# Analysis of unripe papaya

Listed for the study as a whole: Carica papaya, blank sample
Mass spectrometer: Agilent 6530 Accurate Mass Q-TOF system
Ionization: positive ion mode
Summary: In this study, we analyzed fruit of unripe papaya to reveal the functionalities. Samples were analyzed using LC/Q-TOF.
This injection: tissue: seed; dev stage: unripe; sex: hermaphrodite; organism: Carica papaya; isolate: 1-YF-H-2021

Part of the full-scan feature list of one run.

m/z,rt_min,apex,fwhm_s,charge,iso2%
129.025,6.50,1.2e3,2,-,-
175.974,6.51,1.4e3,9,-,-
129.019,6.52,1.2e3,9,-,-
153.032,6.52,1.2e3,10,-,-
182.978,6.53,1.7e3,10,-,-
153.946,6.53,1.3e3,2,-,-
128.024,6.55,1.6e3,51,-,-
96.961,6.55,1.5e3,52,-,-
232.978,6.58,1.4e3,45,-,-
152.039,6.59,1.4e3,3,-,-
152.035,6.63,1.7e3,10,-,-
129.023,6.63,1.2e3,1,-,-
129.019,6.64,1.3e3,3,-,-
182.978,6.69,1.8e3,7,-,-
128.950,6.71,1.6e3,10,-,-
153.032,6.71,1.3e3,25,-,-
157.999,6.74,2.4e3,12,-,-
153.948,6.75,1.7e3,17,-,-
151.948,6.75,2.4e3,112,-,-
129.019,6.76,1.2e3,8,-,-
128.949,6.78,1.4e3,2,-,-
153.949,6.79,1.4e3,2,-,-
223.986,6.82,1.2e3,18,-,-
182.979,6.84,2.0e3,8,-,-
157.998,6.86,2.1e3,1,-,-
158.000,6.90,1.7e3,12,-,-
175.975,6.92,1.3e3,48,-,-
219.131,6.92,2.1e3,12,-,-
129.020,6.96,1.4e3,4,-,-
128.950,7.00,1.3e3,17,-,-
170.036,7.03,1.9e3,3,-,-
155.032,7.06,3.2e3,16,-,-
137.022,7.06,2.0e3,14,-,-
334.110,7.07,2.4e3,15,-,-
170.039,7.09,2.0e3,2,-,-
223.987,7.09,1.4e3,15,-,-
170.035,7.10,1.8e3,5,-,-
153.032,7.11,1.3e3,10,-,-
178.019,7.12,1.5e3,16,-,-
232.977,7.12,1.3e3,12,-,-
182.977,7.13,1.8e3,9,-,-
339.054,7.13,1.4e3,10,-,-
385.057,7.14,1.4e3,8,-,-
129.020,7.16,1.4e3,3,-,-
161.022,7.19,1.4e3,4,-,-
170.037,7.19,1.6e3,6,-,-
182.981,7.19,1.4e3,3,-,-
152.035,7.21,1.7e3,32,-,-
129.023,7.21,1.3e3,3,-,-
128.024,7.22,1.5e3,23,-,-
182.978,7.22,1.6e3,4,-,-
128.951,7.31,1.5e3,27,-,-
232.979,7.31,1.2e3,8,-,-
133.066,7.34,1.4e3,24,-,-
153.948,7.35,1.6e3,20,-,-
223.988,7.37,1.5e3,6,-,-
84.959,7.39,3.8e3,331,-,-
182.976,7.43,1.7e3,11,-,-
153.032,7.44,1.3e3,19,-,-
153.950,7.47,1.3e3,4,-,-
130.965,7.48,2.0e3,28,-,-
135.093,7.52,1.4e3,3,-,-
158.000,7.56,1.7e3,8,-,-
153.947,7.56,1.6e3,38,-,-
128.023,7.56,1.6e3,11,-,-
185.064,7.58,1.3e3,4,-,-
182.978,7.60,1.8e3,8,-,-
128.949,7.60,1.2e3,3,-,-
128.950,7.61,1.5e3,31,-,-
140.954,7.63,1.2e3,3,-,-
135.092,7.65,2.2e3,13,-,-
153.031,7.67,1.3e3,7,-,-
182.975,7.69,1.7e3,4,-,-
223.986,7.69,1.3e3,32,-,-
129.020,7.70,1.4e3,24,-,-
152.035,7.71,1.5e3,42,-,-
133.065,7.74,1.3e3,18,-,-
112.006,7.75,2.8e3,262,-,-
140.953,7.77,1.3e3,8,-,-
158.000,7.80,2.0e3,20,-,-
232.977,7.81,1.6e3,19,-,-
223.985,7.84,1.2e3,8,-,-
128.024,7.88,1.6e3,36,-,-
182.975,7.90,1.7e3,6,-,-
157.998,7.91,1.8e3,3,-,-
129.020,7.93,1.2e3,5,-,-
128.954,7.95,1.3e3,2,-,-
153.031,7.95,1.4e3,14,-,-
130.968,7.96,1.3e3,2,-,-
149.043,7.99,1.4e3,9,-,-
223.986,7.99,1.3e3,18,-,-
232.976,7.99,1.5e3,2,-,-
68.982,8.02,1.2e3,6,-,-
128.026,8.06,1.2e3,3,-,-
158.001,8.08,1.9e3,8,-,-
129.021,8.09,1.3e3,13,-,-
149.044,8.11,1.3e3,16,-,-
130.965,8.13,1.8e3,27,-,-
168.049,8.14,3.9e3,18,-,-
116.052,8.14,1.2e3,10,-,-
232.979,8.14,1.5e3,20,-,-
153.950,8.15,1.4e3,7,-,-
122.963,8.16,1.9e3,57,-,-
182.978,8.16,1.7e3,4,-,-
175.975,8.19,1.2e3,11,-,-
140.952,8.20,1.3e3,4,-,-
128.951,8.21,1.5e3,12,-,-
128.025,8.22,1.2e3,1,-,-
203.137,8.24,1.5e3,6,-,-
129.019,8.25,1.3e3,5,-,-
133.066,8.26,1.2e3,17,-,-
153.947,8.26,1.6e3,7,-,-
140.955,8.26,1.2e3,4,-,-
175.973,8.28,1.4e3,2,-,-
264.132,8.30,1.6e3,8,-,-
129.023,8.30,1.3e3,2,-,-
182.977,8.33,1.8e3,11,-,-
152.037,8.33,1.5e3,13,-,-
264.135,8.34,1.5e3,2,-,-
149.044,8.34,1.2e3,8,-,-
122.965,8.35,1.5e3,1,-,-
233.149,8.35,1.3e3,9,-,-
111.009,8.36,2.8e3,237,-,-
128.950,8.36,1.3e3,2,-,-
223.985,8.36,1.2e3,3,-,-
152.034,8.37,1.4e3,2,-,-
130.965,8.39,1.9e3,12,-,-
149.952,8.41,3.6e3,394,-,-
232.978,8.41,1.6e3,8,-,-
149.041,8.43,1.3e3,3,-,-
153.949,8.45,1.6e3,14,-,-
157.998,8.45,2.1e3,5,-,-
223.989,8.46,1.2e3,3,-,-
66.019,8.48,1.2e3,15,-,-
223.986,8.50,1.3e3,11,-,-
153.031,8.51,1.4e3,20,-,-
139.965,8.51,1.3e3,10,-,-
149.043,8.53,1.5e3,9,-,-
129.020,8.53,1.6e3,17,-,-
182.978,8.55,1.8e3,6,-,-
186.956,8.55,1.3e3,9,-,-
158.001,8.58,1.9e3,42,-,-
348.123,8.58,1.6e3,2,-,-
153.948,8.58,1.4e3,9,-,-
143.000,8.58,2.8e3,29,-,-
232.979,8.59,1.5e3,10,-,-
223.989,8.61,1.3e3,2,-,-
185.064,8.61,1.2e3,28,-,-
182.981,8.65,1.8e3,2,-,-
348.126,8.68,2.9e3,11,-,-
133.066,8.68,1.6e3,10,-,-
96.961,8.69,1.7e3,17,-,-
185.064,8.69,1.3e3,6,-,-
140.954,8.71,1.6e3,2,-,-
151.949,8.72,2.2e3,60,-,-
232.980,8.73,1.4e3,7,-,-
182.978,8.73,1.8e3,15,-,-
152.036,8.73,1.4e3,11,-,-
175.976,8.74,1.3e3,12,-,-
149.044,8.76,1.3e3,15,-,-
128.024,8.77,1.5e3,40,-,-
130.965,8.77,1.7e3,20,-,-
122.965,8.77,1.7e3,2,-,-
223.987,8.77,1.3e3,13,-,-
153.949,8.81,1.6e3,13,-,-
122.963,8.83,2.0e3,30,-,-
182.980,8.84,1.6e3,7,-,-
129.020,8.85,1.3e3,5,-,-
182.973,8.85,1.3e3,2,-,-
130.964,8.86,1.5e3,9,-,-
158.001,8.87,1.4e3,13,-,-
348.125,8.88,2.8e3,6,-,-
152.041,8.88,1.5e3,1,-,-
140.954,8.89,1.4e3,7,-,-
96.961,8.92,1.2e3,10,-,-
332.099,8.92,2.8e3,2,-,-
152.045,8.93,2.0e3,4,-,-
491.066,8.94,3.3e3,26,-,-
506.040,8.94,2.5e3,4,-,-
475.049,8.95,3.0e3,19,-,-
492.061,8.95,2.0e3,4,1,-
474.051,8.95,3.4e3,28,-,-
368.053,8.95,1.4e3,10,-,-
411.057,8.95,1.2e3,3,-,-
504.999,8.96,2.8e3,4,-,-
330.241,8.97,2.5e3,2,-,-
117.057,8.97,1.4e3,14,-,-
384.016,8.98,2.3e3,10,-,-
777.091,8.98,1.6e3,13,-,-
354.060,8.98,1.5e3,20,-,-
116.052,8.99,1.7e3,13,-,-
772.994,8.99,1.6e3,16,-,-
411.059,8.99,1.5e3,6,-,-
145.048,8.99,1.5e3,18,-,-
231.042,8.99,1.3e3,5,-,-
463.974,9.00,3.3e3,10,-,-
489.030,9.01,2.8e3,9,-,-
890.046,9.01,1.4e3,14,1,-
762.120,9.01,3.2e3,15,1,33
450.019,9.01,2.0e3,6,-,-
435.024,9.01,1.8e3,19,-,-
492.065,9.02,2.8e3,24,-,-
143.008,9.03,1.2e3,5,-,-
474.057,9.03,3.2e3,3,-,-
231.046,9.04,1.6e3,2,-,-
352.080,9.05,2.6e3,3,-,-
151.037,9.05,3.1e3,2,-,-
859.112,9.05,2.4e3,2,-,-
449.007,9.05,1.9e3,14,-,-
489.028,9.06,2.6e3,11,-,-
504.999,9.06,2.6e3,10,-,-
152.050,9.06,2.2e3,9,-,-
143.004,9.06,1.5e3,3,-,-
522.017,9.07,1.4e3,3,-,-
384.015,9.07,2.2e3,7,-,-
171.047,9.07,1.3e3,7,-,-
427.079,9.08,1.2e3,7,-,-
314.103,9.09,3.8e3,9,-,-
231.040,9.10,1.2e3,3,-,-
463.973,9.13,3.0e3,11,-,-
329.112,9.13,1.5e3,15,-,-
152.048,9.14,1.9e3,17,-,-
450.017,9.14,1.3e3,1,-,-
330.242,9.15,2.0e3,4,-,-
84.961,9.15,2.0e3,3,-,-
231.042,9.15,1.5e3,5,-,-
449.013,9.16,1.4e3,1,-,-
332.097,9.18,3.2e3,9,-,-
763.113,9.18,1.4e3,7,1,-
116.052,9.18,1.3e3,22,-,-
312.087,9.19,3.2e3,8,-,-
450.024,9.19,1.6e3,2,-,-
384.014,9.19,1.8e3,3,-,-
506.041,9.20,2.5e3,14,-,-
450.016,9.20,1.2e3,2,-,-
152.044,9.21,1.4e3,3,-,-
182.981,9.21,1.3e3,7,-,-
145.048,9.22,1.3e3,6,-,-
182.982,9.23,1.3e3,4,-,-
314.102,9.24,2.5e3,8,1,-
505.000,9.25,2.4e3,11,-,-
489.028,9.25,2.0e3,10,-,-
859.099,9.25,1.3e3,5,-,-
449.005,9.25,1.2e3,6,-,-
463.972,9.26,2.5e3,3,-,-
158.000,9.26,1.4e3,15,-,-
383.009,9.26,2.6e3,11,-,-
450.013,9.27,1.2e3,6,-,-
384.016,9.28,1.9e3,9,1,-
332.103,9.28,2.0e3,2,-,-
143.004,9.29,1.6e3,1,-,-
368.053,9.29,1.2e3,15,-,-
261.145,9.30,2.0e3,2,-,-
182.979,9.30,1.5e3,5,-,-
463.974,9.31,2.2e3,6,1,25
410.058,9.35,2.3e3,3,-,-
182.981,9.35,1.6e3,4,-,-
261.145,9.36,2.0e3,5,-,-
243.134,9.36,1.4e3,3,-,-
261.141,9.37,2.0e3,6,-,-
152.044,9.39,1.3e3,2,-,-
158.002,9.40,1.7e3,11,-,-
182.978,9.41,1.5e3,2,-,-
175.974,9.42,1.2e3,21,-,-
153.032,9.43,1.3e3,12,-,-
153.948,9.44,1.2e3,16,-,-
128.952,9.44,1.2e3,9,-,-
182.980,9.46,1.5e3,3,-,-
447.999,9.48,2.8e3,2,-,-
149.044,9.48,1.4e3,44,-,-
169.049,9.48,3.4e3,3,-,-
152.035,9.49,1.2e3,2,-,-
157.999,9.50,1.6e3,3,-,-
182.976,9.52,1.6e3,4,-,-
182.980,9.53,1.8e3,3,-,-
122.963,9.54,1.7e3,9,-,-
129.021,9.54,1.2e3,15,-,-
140.957,9.55,1.3e3,5,-,-
490.073,9.56,1.2e3,2,-,-
153.033,9.58,1.2e3,21,-,-
232.979,9.61,1.3e3,14,-,-
152.037,9.62,1.3e3,8,-,-
153.948,9.64,1.8e3,24,-,-
133.066,9.64,1.4e3,31,-,-
182.980,9.65,1.8e3,6,-,-
152.035,9.70,1.4e3,3,-,-
122.964,9.70,2.0e3,6,-,-
128.950,9.73,1.3e3,3,-,-
223.987,9.73,1.3e3,17,-,-
153.950,9.74,1.2e3,3,-,-
134.060,9.76,2.2e3,12,-,-
152.039,9.76,1.3e3,3,-,-
169.053,9.76,1.2e3,1,-,-
129.021,9.77,1.5e3,13,-,-
182.978,9.78,1.5e3,2,-,-
140.954,9.80,1.4e3,12,-,-
128.025,9.81,1.7e3,45,-,-
232.978,9.85,1.4e3,6,-,-
140.955,9.87,1.3e3,1,-,-
96.961,9.88,1.7e3,91,-,-
223.988,9.90,1.5e3,5,-,-
175.975,9.95,1.3e3,6,-,-
158.001,9.95,1.9e3,39,-,-
140.954,10.00,1.5e3,14,-,-
223.987,10.01,1.3e3,5,-,-
182.980,10.02,1.8e3,5,-,-
182.976,10.05,1.5e3,5,-,-
152.036,10.05,1.5e3,12,-,-
128.026,10.09,1.6e3,4,-,-
151.949,10.10,2.2e3,69,-,-
169.050,10.15,1.3e3,13,-,-
232.979,10.16,1.5e3,10,-,-
182.976,10.17,1.8e3,2,-,-
175.974,10.17,1.3e3,27,-,-
153.948,10.18,1.5e3,18,-,-
143.000,10.19,3.2e3,68,-,-
122.963,10.19,2.0e3,27,-,-
152.036,10.19,1.3e3,7,-,-
140.957,10.21,1.2e3,2,-,-
232.978,10.22,1.3e3,5,-,-
223.987,10.23,1.2e3,8,-,-
128.025,10.23,1.6e3,20,-,-
129.022,10.27,1.5e3,12,-,-
153.032,10.28,1.3e3,29,-,-
116.053,10.28,1.2e3,6,-,-
122.966,10.28,1.7e3,2,-,-
128.023,10.30,1.3e3,2,-,-
182.979,10.31,1.8e3,7,-,-
151.950,10.32,2.0e3,7,-,-
158.002,10.33,2.0e3,23,-,-
128.952,10.34,1.5e3,38,-,-
112.006,10.38,2.8e3,159,-,-
149.044,10.39,1.3e3,16,-,-
140.954,10.39,1.5e3,18,-,-
223.989,10.41,1.4e3,6,-,-
151.950,10.43,1.8e3,3,-,-
133.067,10.43,1.3e3,20,-,-
149.952,10.44,3.5e3,16,-,-
122.964,10.45,1.8e3,48,-,-
128.949,10.45,1.4e3,2,-,-
152.036,10.47,1.5e3,19,-,-
182.978,10.48,1.8e3,3,-,-
140.952,10.48,1.6e3,2,-,-
128.025,10.48,1.4e3,12,-,-
185.064,10.48,1.2e3,3,-,-
149.952,10.50,3.6e3,37,-,-
129.022,10.52,1.7e3,18,-,-
182.982,10.56,1.5e3,2,-,-
143.002,10.56,2.7e3,3,-,-
232.978,10.58,1.5e3,6,-,-
128.022,10.59,1.4e3,2,-,-
223.986,10.60,1.4e3,3,-,-
182.979,10.61,1.8e3,4,-,-
151.948,10.63,2.0e3,16,-,-
158.001,10.63,2.0e3,5,-,-
140.954,10.63,1.4e3,13,-,-
153.948,10.63,1.4e3,6,-,-
182.977,10.65,1.9e3,1,-,-
151.951,10.67,1.8e3,1,-,-
129.021,10.69,1.7e3,3,-,-
232.978,10.69,1.4e3,2,-,-
175.976,10.69,1.3e3,22,-,-
153.031,10.70,1.2e3,10,-,-
223.986,10.70,1.3e3,9,-,-
151.951,10.72,1.8e3,3,-,-
128.951,10.72,1.4e3,17,-,-
185.063,10.74,1.3e3,18,-,-
158.001,10.75,1.9e3,11,-,-
152.036,10.75,1.5e3,15,-,-
182.979,10.75,1.8e3,7,-,-
232.980,10.76,1.5e3,4,-,-
128.952,10.80,1.3e3,7,-,-
140.955,10.82,1.6e3,6,-,-
182.981,10.82,1.9e3,3,-,-
153.949,10.84,1.7e3,41,-,-
84.960,10.85,4.0e3,420,-,-
153.033,10.85,1.2e3,9,-,-
232.980,10.86,1.4e3,6,-,-
152.036,10.88,1.5e3,10,-,-
96.963,10.92,1.3e3,3,-,-
143.000,10.93,2.8e3,28,-,-
175.974,10.94,1.3e3,9,-,-
151.949,10.95,2.0e3,25,-,-
133.067,10.95,1.3e3,16,-,-
130.965,10.97,1.9e3,116,-,-
152.035,10.97,1.6e3,3,-,-
140.953,10.97,1.5e3,4,-,-
182.979,10.98,1.9e3,10,-,-
223.990,11.02,1.3e3,3,-,-
182.976,11.03,1.9e3,6,-,-
232.979,11.03,1.2e3,7,-,-
185.064,11.04,1.3e3,18,-,-
129.021,11.04,1.7e3,20,-,-
223.987,11.08,1.4e3,17,-,-
129.021,11.09,1.2e3,2,-,-
169.050,11.09,1.2e3,14,-,-
153.033,11.09,1.2e3,9,-,-
153.951,11.09,1.3e3,2,-,-
149.044,11.12,1.4e3,20,-,-
158.001,11.12,1.9e3,30,-,-
